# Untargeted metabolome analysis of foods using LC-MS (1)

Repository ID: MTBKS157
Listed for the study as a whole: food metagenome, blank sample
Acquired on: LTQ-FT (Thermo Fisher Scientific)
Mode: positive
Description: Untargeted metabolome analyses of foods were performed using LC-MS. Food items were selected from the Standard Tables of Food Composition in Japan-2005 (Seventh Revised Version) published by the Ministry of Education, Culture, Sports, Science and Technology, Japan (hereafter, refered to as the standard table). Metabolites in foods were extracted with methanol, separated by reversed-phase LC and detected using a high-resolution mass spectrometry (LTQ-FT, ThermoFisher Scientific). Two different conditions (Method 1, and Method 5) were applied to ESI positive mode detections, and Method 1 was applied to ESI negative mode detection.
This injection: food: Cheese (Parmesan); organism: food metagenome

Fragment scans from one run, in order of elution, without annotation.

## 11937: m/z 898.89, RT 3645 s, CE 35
strong (>30%): 810.65 811.63 835.50 862.61 864.59 869.10 874.72 882.99 886.77

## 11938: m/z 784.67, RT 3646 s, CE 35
strong (>30%): 670.53 720.50 734.85 755.06 764.02 767.88

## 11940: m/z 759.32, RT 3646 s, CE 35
strong (>30%): 576.25 707.65 726.51 736.05 740.57 745.42

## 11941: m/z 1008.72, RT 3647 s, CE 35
strong (>30%): 810.52 920.34 928.38 957.93 959.75 962.71 976.18 992.78

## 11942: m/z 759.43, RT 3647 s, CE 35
strong (>30%): 406.06 723.98 738.91 740.12 745.72 747.01

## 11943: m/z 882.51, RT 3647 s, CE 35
strong (>30%): 810.58 825.61 837.20 847.73

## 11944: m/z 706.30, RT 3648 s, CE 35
strong (>30%): 694.64 695.27
medium (5-30%): 550.68 681.69 691.92 693.35

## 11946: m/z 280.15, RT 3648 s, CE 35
strong (>30%): 166.03 234.06 262.02
weak (<5%): 120.07

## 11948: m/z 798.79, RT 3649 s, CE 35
strong (>30%): 406.02 739.14 778.99 783.67

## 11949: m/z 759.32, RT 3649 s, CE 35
strong (>30%): 734.22 738.74 746.96 747.61
medium (5-30%): 724.41 731.56 740.92

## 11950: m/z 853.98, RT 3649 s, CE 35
strong (>30%): 810.54 811.67 837.44 839.58
medium (5-30%): 405.74 667.59 770.01 770.79 802.85 830.60 840.86 841.89 842.60 844.41

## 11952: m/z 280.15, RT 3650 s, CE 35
strong (>30%): 166.06 234.04 262.00
weak (<5%): 120.01

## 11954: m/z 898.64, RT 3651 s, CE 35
strong (>30%): 770.38 810.98 840.44 862.62 874.76 882.95

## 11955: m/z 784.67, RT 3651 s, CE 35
strong (>30%): 745.14 755.64 763.92 769.52 770.63

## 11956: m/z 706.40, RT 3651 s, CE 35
strong (>30%): 693.70 695.12
medium (5-30%): 692.82

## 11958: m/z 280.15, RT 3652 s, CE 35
strong (>30%): 166.02 234.02 262.07
weak (<5%): 120.01

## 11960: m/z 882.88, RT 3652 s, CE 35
strong (>30%): 406.15 810.54 811.51 820.94 864.33
medium (5-30%): 803.04 854.28 859.21 872.33

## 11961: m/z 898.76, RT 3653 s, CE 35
strong (>30%): 794.23 810.64 811.62 837.20 840.47 859.72 864.30 866.51 874.51 876.98 881.13 883.21 884.49
medium (5-30%): 486.56 614.21 667.72 699.20 715.25 732.21 742.78 755.56 758.95 770.39 785.32 798.78 809.27 812.58 813.88 818.69 827.95 835.51 843.24 848.38 862.47 869.37 871.86

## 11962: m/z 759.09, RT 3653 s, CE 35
strong (>30%): 405.92 726.69 736.71 739.02 744.66 745.47 746.98 748.45
medium (5-30%): 733.88 739.84 750.83

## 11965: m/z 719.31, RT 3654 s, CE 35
strong (>30%): 707.36 709.36
medium (5-30%): 405.93 550.52 616.16 658.78 692.32 694.02 696.71 701.21 702.75 706.17 708.35 710.47
weak (<5%): 413.81 462.94 465.24 522.63 578.50 589.48 601.67 610.53 622.33 625.02 632.04 650.90 662.67 667.90 668.74 670.85 675.75 682.22 685.90 711.52

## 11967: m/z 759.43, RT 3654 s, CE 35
strong (>30%): 713.70 726.89 728.72 736.66 739.02 740.04 745.39 748.44 749.87
medium (5-30%): 735.48 750.80

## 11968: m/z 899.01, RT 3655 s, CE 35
strong (>30%): 810.51 811.64 814.99 835.58 862.75 864.70 869.79 881.05 882.86 883.48
medium (5-30%): 619.47 667.63 739.21 750.11 781.00 794.74 796.53 800.44 803.58 805.30 812.52 820.00 821.16 827.14 830.71 836.72 843.21 849.04 851.87 859.45 860.22 863.72 865.47 874.72 881.70 887.49

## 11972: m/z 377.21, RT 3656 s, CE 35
strong (>30%): 116.01 245.90 262.08 359.17
medium (5-30%): 234.17 283.22 330.70 367.89
weak (<5%): 147.28 213.07 218.25 231.38 286.95 311.47 331.31 341.42 342.35 349.11 358.56

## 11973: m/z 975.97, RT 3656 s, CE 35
strong (>30%): 810.62 864.03 873.30 902.69 910.81 919.27 920.69 923.83 931.95 940.63 953.30 955.13 957.36
medium (5-30%): 620.18 668.54 746.91 747.62 778.52 804.43 812.69 823.53 824.46 867.11 872.02 874.39 891.66 899.59 909.55 928.78 930.20 941.56 943.81 949.02 960.06 962.18 962.82

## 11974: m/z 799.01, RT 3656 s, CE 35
strong (>30%): 406.20 668.93 771.95 781.52 783.31 784.33 785.68 787.45 788.35

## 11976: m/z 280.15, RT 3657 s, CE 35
strong (>30%): 167.09 234.06 235.13 263.02
medium (5-30%): 166.03 262.16
weak (<5%): 120.03 121.11

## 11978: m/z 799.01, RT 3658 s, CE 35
strong (>30%): 739.40 759.55 765.45 774.40 781.36 786.68 787.72

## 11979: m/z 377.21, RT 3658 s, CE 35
strong (>30%): 116.07 262.11 359.24
medium (5-30%): 233.85 246.09 283.34 365.14
weak (<5%): 218.20 237.15 317.54 323.48 360.11

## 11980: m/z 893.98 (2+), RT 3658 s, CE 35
strong (>30%): 524.17 615.35 655.60 854.47 858.11 859.05 1019.71 1132.27 1263.70 1525.48 1543.48
medium (5-30%): 608.59 769.38 780.52 802.33 849.64 851.33 852.58 872.06 878.10 921.80 922.95 936.96 965.38 986.32 1015.01 1046.16 1053.67 1107.22 1133.17 1231.88 1427.03 1526.12 1613.78 1730.24 1763.83

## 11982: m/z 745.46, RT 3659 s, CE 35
strong (>30%): 572.52 610.50 663.75 729.11 733.00 734.32
medium (5-30%): 218.87 456.97 499.55 550.39 559.79 599.64 632.57 665.60 691.40 704.66 713.23 739.42
weak (<5%): 571.76 718.54 727.24

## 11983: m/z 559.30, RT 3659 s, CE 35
strong (>30%): 485.55 512.37 541.16 550.18
medium (5-30%): 252.06 263.24 271.24 277.31 307.50 349.42 360.48 367.03 390.39 401.32 409.39 419.81 429.25 430.49 431.38 436.17 441.31 444.30 465.52 471.95 473.01 474.25 478.52 484.28 497.32 513.36 526.21 530.33 537.49 540.34 542.24 551.31

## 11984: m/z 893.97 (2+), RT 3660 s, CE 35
strong (>30%): 780.61 781.52 793.70 794.60 803.06 846.67 854.35 861.81 877.75 1183.62 1263.72 1525.57 1543.55 1733.76
medium (5-30%): 361.31 496.58 615.25 650.54 655.52 734.60 768.35 792.41 801.92 851.87 870.46 874.15 876.71 878.58 944.40 976.14 1019.64 1121.75 1132.52 1325.02 1459.53 1541.74

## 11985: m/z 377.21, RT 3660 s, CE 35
strong (>30%): 115.98 246.09 262.16
medium (5-30%): 218.00 233.93 245.42 336.15 359.30
weak (<5%): 192.15 209.11 243.21 247.36 261.42 283.20 290.19 328.19 330.65 331.30 333.25 334.32

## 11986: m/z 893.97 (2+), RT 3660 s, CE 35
strong (>30%): 613.33 614.40 837.24 940.84
medium (5-30%): 500.28 524.18 544.88 596.14 612.16 655.29 739.53 756.26 779.57 780.62 793.52 794.42 826.84 838.27 844.22 851.90 860.87 930.72 961.90 970.66 976.06 982.05 998.48 1016.06 1019.56 1021.18 1022.19 1084.84 1263.72 1304.62 1393.73 1543.60

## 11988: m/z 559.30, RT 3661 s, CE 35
strong (>30%): 471.15 540.55 541.17 551.24
medium (5-30%): 238.40 311.33 353.32 356.08 358.51 366.35 373.05 409.85 415.39 419.40 420.41 424.28 443.46 444.33 445.84 448.45 451.31 464.81 466.24 469.26 496.63 509.80 515.16 525.97 532.45 542.42 548.08
weak (<5%): 183.18 205.07 327.44 391.52 520.30

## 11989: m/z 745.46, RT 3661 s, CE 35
strong (>30%): 405.92 462.57 498.50 602.50 632.66 651.59 681.66 726.34 727.50 730.49 734.28 736.72
medium (5-30%): 284.31 313.93 413.96 426.37 429.45 439.16 578.56 614.13 648.74 662.90 684.48 688.95 690.21 701.33 717.51 736.10

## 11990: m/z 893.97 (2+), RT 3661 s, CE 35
strong (>30%): 524.11 615.38 655.41 657.06 768.31 793.57 992.15 999.49 1019.64 1132.50 1263.75 1525.47 1543.49
medium (5-30%): 449.22 613.06 614.17 712.00 772.57 776.41 780.47 789.74 815.55 839.02 854.48 877.12 877.96 882.74 905.53 980.50 1005.73 1020.80 1054.68 1133.55 1264.88 1426.64 1544.53

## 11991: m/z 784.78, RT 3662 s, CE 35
strong (>30%): 755.01 766.84 768.39 770.81

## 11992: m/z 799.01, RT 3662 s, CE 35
strong (>30%): 405.94 694.95 779.36 789.61

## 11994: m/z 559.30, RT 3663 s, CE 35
strong (>30%): 487.92 533.35 541.03
medium (5-30%): 199.09 280.33 286.05 296.99 332.27 351.61 400.53 418.92 423.28 428.10 444.10 448.63 466.36 509.09 512.76 522.63 544.85 549.62
weak (<5%): 235.24 293.18 381.30 385.18 515.15
